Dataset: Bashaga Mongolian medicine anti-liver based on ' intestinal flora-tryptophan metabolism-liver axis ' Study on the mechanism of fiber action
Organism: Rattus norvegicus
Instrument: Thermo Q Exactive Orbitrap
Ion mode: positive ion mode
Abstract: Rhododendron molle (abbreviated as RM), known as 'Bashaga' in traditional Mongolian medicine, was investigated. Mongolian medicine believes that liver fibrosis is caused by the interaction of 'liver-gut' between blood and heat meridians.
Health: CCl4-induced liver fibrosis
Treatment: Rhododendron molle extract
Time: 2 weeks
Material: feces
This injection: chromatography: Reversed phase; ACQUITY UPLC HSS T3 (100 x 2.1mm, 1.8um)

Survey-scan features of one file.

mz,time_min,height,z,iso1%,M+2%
153.9934,4.33,2.1e5,-,-,-
489.2845,4.33,2.0e5,-,-,-
182.1177,4.36,2.1e6,-,-,-
246.2426,4.36,1.0e6,-,-,-
333.2060,4.36,1.0e6,-,-,-
359.2214,4.36,3.8e5,-,-,-
233.1173,4.36,3.6e5,-,-,-
383.2581,4.36,3.4e5,-,-,-
109.5220,4.36,3.3e5,-,-,-
211.1329,4.36,2.7e5,-,-,-
158.9862,4.36,2.5e5,-,-,-
357.2425,4.36,2.2e5,-,-,-
124.0395,4.36,2.0e5,-,-,-
367.3318,4.40,2.4e6,1,23,-
287.2691,4.40,2.1e6,-,-,-
433.3316,4.40,1.0e6,1,33,-
245.1534,4.40,9.9e5,-,-,-
302.2687,4.40,9.6e5,-,-,-
149.0962,4.40,7.5e5,-,-,-
447.3468,4.40,2.1e5,-,-,-
244.6378,4.44,1.2e6,-,-,-
463.2140,4.44,1.0e6,-,-,-
472.3491,4.44,9.3e5,-,-,-
214.2530,4.44,9.3e5,-,-,-
421.2582,4.44,8.9e5,-,-,-
833.5764,4.44,7.9e5,-,-,-
429.3689,4.44,5.4e5,-,-,-
799.5708,4.44,5.4e5,-,-,-
361.2376,4.44,5.1e5,-,-,-
384.2590,4.44,4.8e5,-,-,-
319.6956,4.44,3.8e5,-,-,-
102.0135,4.44,2.1e5,-,-,-
246.0583,4.47,1.0e6,-,-,-
424.3286,4.47,7.0e5,-,-,-
611.3426,4.47,5.9e5,-,-,-
384.3948,4.47,4.9e5,-,-,-
419.2787,4.47,3.3e5,-,-,-
323.2219,4.47,3.0e5,-,-,-
458.2983,4.47,2.9e5,-,-,-
400.3278,4.47,2.9e5,-,-,-
